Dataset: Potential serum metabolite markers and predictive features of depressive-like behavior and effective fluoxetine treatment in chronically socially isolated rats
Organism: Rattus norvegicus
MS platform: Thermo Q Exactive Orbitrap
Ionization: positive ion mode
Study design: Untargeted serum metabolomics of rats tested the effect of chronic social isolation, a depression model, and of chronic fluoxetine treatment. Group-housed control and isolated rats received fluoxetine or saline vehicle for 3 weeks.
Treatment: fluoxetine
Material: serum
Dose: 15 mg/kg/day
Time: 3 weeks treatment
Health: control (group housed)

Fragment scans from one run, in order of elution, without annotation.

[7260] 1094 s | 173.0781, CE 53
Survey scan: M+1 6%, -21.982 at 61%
strong (>30%): 86.097
medium (5-30%): 56.797 66.588 103.300 115.417 138.413 142.971

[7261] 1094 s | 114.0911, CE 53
strong (>30%): 114.092
medium (5-30%): 68.050

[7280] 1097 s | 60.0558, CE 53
strong (>30%): 60.056
medium (5-30%): 60.045 60.081

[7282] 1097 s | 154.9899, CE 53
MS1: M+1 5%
strong (>30%): 56.187 60.772 83.158 100.678 103.875 114.091

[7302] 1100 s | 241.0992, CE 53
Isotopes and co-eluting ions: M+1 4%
strong (>30%): 127.013 128.016 210.060 241.100
medium (5-30%): 50.903 62.987 88.113

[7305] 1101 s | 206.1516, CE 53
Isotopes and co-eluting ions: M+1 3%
strong (>30%): 52.081 58.066 60.081 70.065 84.081 90.916 91.951 119.019 156.112

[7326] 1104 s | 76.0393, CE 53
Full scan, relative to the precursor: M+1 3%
strong (>30%): 58.066 64.066 70.866

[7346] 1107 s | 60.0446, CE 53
strong (>30%): 60.056
medium (5-30%): 60.045 60.081

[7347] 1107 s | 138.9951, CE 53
strong (>30%): 50.400 50.945 55.821 60.732 73.849 81.045 83.083

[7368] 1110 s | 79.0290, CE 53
strong (>30%): 52.019

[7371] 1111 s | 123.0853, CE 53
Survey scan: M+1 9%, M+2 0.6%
strong (>30%): 80.050 96.045
medium (5-30%): 69.061 77.091 95.068

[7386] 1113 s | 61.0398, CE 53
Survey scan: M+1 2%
strong (>30%): 61.040
weak (<5%): 50.518 53.810

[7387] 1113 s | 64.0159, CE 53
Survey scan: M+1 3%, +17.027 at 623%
strong (>30%): 60.241

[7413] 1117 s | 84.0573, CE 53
strong (>30%): 56.050
medium (5-30%): 55.055 66.040

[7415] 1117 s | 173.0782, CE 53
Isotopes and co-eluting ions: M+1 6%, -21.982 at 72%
strong (>30%): 86.097 173.079
medium (5-30%): 55.129 55.293 62.447 63.586 82.816 117.873

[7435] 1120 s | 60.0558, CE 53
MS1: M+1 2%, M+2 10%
strong (>30%): 60.056
medium (5-30%): 60.045 60.081

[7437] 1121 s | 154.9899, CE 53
strong (>30%): 59.450 78.621 125.725 127.994 136.495

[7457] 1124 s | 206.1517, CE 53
strong (>30%): 58.066 70.065 76.949 84.081 88.122 111.074 119.019 123.001 170.099 204.227 206.153

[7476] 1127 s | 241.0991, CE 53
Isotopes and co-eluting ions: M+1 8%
strong (>30%): 127.013 128.016
medium (5-30%): 127.021 236.854 241.101

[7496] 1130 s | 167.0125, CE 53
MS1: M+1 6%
strong (>30%): 50.435 55.110 58.006 59.585 60.657 68.837 68.924 91.848 96.566 99.840 126.019

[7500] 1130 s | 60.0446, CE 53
strong (>30%): 60.056
medium (5-30%): 60.045 60.081

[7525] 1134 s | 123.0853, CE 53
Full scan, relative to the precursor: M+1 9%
strong (>30%): 80.050 96.045 97.079
medium (5-30%): 77.091 78.034

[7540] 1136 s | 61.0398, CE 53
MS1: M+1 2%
strong (>30%): 61.040
weak (<5%): 51.653

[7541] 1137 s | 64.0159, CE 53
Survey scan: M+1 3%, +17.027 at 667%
strong (>30%): 58.166 60.197

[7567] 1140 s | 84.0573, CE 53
strong (>30%): 56.050
medium (5-30%): 56.608 66.444 70.853 82.404

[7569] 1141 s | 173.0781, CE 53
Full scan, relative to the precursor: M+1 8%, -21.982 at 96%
strong (>30%): 83.978 86.097 90.948 173.079

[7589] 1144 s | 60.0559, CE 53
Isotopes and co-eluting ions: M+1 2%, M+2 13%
strong (>30%): 60.056
medium (5-30%): 60.045 60.081

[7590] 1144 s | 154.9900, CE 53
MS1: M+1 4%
strong (>30%): 51.091 52.157 71.372 72.938 87.495 114.092

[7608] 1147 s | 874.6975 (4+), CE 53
strong (>30%): 1093.230 1093.566 1093.900 1094.229
medium (5-30%): 421.329 874.699 1238.496 1436.227 1677.205 2264.151 3242.133

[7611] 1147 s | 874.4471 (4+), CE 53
strong (>30%): 1093.218 1093.562 1093.893 1094.227
medium (5-30%): 250.915 541.060 613.563 674.416 709.371 1087.556 1087.883 1240.121 1527.589 1729.060 2987.453

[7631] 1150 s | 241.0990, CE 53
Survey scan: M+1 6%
strong (>30%): 127.013 128.016
medium (5-30%): 89.040 241.101

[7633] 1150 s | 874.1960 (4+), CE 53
strong (>30%): 1093.559 1093.883 1094.242 1094.564
medium (5-30%): 245.784 345.087 393.314 406.646 531.446 634.246 650.891 1013.194 1434.595 1456.557 1832.044

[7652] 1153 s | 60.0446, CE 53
strong (>30%): 60.056
medium (5-30%): 60.045 60.081

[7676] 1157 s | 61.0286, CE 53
strong (>30%): 61.040
weak (<5%): 61.085

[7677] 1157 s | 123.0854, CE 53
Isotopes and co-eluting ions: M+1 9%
strong (>30%): 59.068 69.061 77.092 80.050 95.069 96.045 96.072 97.078
medium (5-30%): 52.068 54.028

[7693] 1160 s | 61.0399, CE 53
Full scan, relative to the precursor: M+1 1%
strong (>30%): 61.040
weak (<5%): 50.722 53.393

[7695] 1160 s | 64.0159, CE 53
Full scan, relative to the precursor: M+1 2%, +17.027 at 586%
strong (>30%): 55.074 58.445

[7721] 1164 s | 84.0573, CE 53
strong (>30%): 56.050
medium (5-30%): 66.080 66.892 67.081 68.044 80.005

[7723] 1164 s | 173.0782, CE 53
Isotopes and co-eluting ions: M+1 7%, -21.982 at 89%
strong (>30%): 58.989 86.097 88.064 103.999 161.935 173.079

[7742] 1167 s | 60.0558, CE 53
strong (>30%): 60.056
medium (5-30%): 60.045 60.081

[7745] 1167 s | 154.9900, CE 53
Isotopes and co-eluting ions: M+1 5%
strong (>30%): 53.760 56.451 75.552 75.773 79.916 149.334

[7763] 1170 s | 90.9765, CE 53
strong (>30%): 59.245 65.887 67.441 73.084 73.862

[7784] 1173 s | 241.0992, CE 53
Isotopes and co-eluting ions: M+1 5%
strong (>30%): 127.013 128.016
medium (5-30%): 72.891 166.031 241.101

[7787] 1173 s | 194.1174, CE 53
strong (>30%): 107.050 135.045 194.118
medium (5-30%): 58.066 70.958 95.050 149.061

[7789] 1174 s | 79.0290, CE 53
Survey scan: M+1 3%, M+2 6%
strong (>30%): 52.019

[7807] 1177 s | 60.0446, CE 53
strong (>30%): 60.056
medium (5-30%): 60.045 60.081

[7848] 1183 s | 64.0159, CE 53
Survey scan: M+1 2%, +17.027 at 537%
strong (>30%): 52.905 64.019

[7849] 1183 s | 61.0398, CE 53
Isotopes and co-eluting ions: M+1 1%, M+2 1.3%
strong (>30%): 61.040
weak (<5%): 50.682 50.788 51.161 54.674

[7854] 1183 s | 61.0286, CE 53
strong (>30%): 61.029
medium (5-30%): 56.452 58.366

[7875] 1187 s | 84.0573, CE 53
strong (>30%): 56.050
medium (5-30%): 55.055 74.097

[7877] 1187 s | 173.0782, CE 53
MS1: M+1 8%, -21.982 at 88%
strong (>30%): 54.591 57.649 65.274 67.748 75.588 85.698 86.097 121.557 173.079
medium (5-30%): 51.061 54.128

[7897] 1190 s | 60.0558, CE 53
strong (>30%): 60.056
medium (5-30%): 60.045 60.081

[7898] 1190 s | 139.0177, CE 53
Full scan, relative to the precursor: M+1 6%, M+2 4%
strong (>30%): 56.965 70.078 78.435 84.379 92.111 92.425

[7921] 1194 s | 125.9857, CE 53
strong (>30%): 91.952 115.880

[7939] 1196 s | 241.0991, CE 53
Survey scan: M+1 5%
strong (>30%): 127.013 128.016 241.101
medium (5-30%): 56.965 65.989 140.919 166.032

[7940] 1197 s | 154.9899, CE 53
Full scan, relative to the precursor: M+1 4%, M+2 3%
strong (>30%): 54.008 111.092 114.092

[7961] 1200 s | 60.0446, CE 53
strong (>30%): 60.056
medium (5-30%): 60.045 60.081

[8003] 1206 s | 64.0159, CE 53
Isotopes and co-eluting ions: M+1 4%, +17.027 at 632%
strong (>30%): 56.253 57.737 59.321 59.504 64.019

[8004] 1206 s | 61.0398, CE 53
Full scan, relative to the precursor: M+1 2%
strong (>30%): 61.040
weak (<5%): 53.298

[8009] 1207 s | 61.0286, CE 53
strong (>30%): 61.040
medium (5-30%): 61.029
weak (<5%): 61.085

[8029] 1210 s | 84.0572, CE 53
strong (>30%): 56.050
medium (5-30%): 56.052 56.085 67.054

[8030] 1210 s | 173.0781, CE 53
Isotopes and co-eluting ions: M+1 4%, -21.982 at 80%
strong (>30%): 56.278 69.838 82.493 86.097 173.079
medium (5-30%): 50.606 77.100

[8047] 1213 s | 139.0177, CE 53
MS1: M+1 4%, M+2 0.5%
strong (>30%): 56.965
medium (5-30%): 52.233 67.333 69.045 70.633 81.468 83.649 84.388

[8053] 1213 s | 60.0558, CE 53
strong (>30%): 60.056
medium (5-30%): 60.045 60.081

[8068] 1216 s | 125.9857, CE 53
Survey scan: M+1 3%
strong (>30%): 63.499 65.346 67.749 70.175 91.951 93.340

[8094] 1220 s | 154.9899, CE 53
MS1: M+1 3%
strong (>30%): 51.402 56.561 72.314 72.937 78.552 86.455 125.463 142.950

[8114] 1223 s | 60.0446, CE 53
strong (>30%): 60.056 60.081
medium (5-30%): 60.045

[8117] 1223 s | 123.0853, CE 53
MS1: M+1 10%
strong (>30%): 68.495 80.050 80.783 96.045
medium (5-30%): 52.362 54.838 70.864

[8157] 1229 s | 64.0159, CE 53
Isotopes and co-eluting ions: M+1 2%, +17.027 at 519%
strong (>30%): 51.140 51.353 51.581 51.985 53.044 53.540 55.491 55.765 55.965 56.690 59.188 59.447 59.798 60.400 60.820 60.953 61.528 64.019

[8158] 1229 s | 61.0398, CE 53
strong (>30%): 61.040
weak (<5%): 51.656 58.840

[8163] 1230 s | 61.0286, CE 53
strong (>30%): 61.040
weak (<5%): 61.085

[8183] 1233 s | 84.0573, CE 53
strong (>30%): 56.050
medium (5-30%): 64.623

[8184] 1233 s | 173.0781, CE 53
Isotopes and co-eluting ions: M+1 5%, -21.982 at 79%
strong (>30%): 73.965 86.097 90.901 173.078

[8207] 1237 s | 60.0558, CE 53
strong (>30%): 60.056
medium (5-30%): 60.045 60.081
